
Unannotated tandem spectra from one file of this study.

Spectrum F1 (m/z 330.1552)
msms <- data.frame(mz = c(89.0391, 106.0428, 117.0358, 134.0378, 145.0285, 149.0614, 162.0318, 163.0414, 177.0565, 206.0586, 221.0826, 280.1552),
  rel = c(76, 10, 74, 60, 57, 72, 12, 10, 268, 71, 1000, 243))
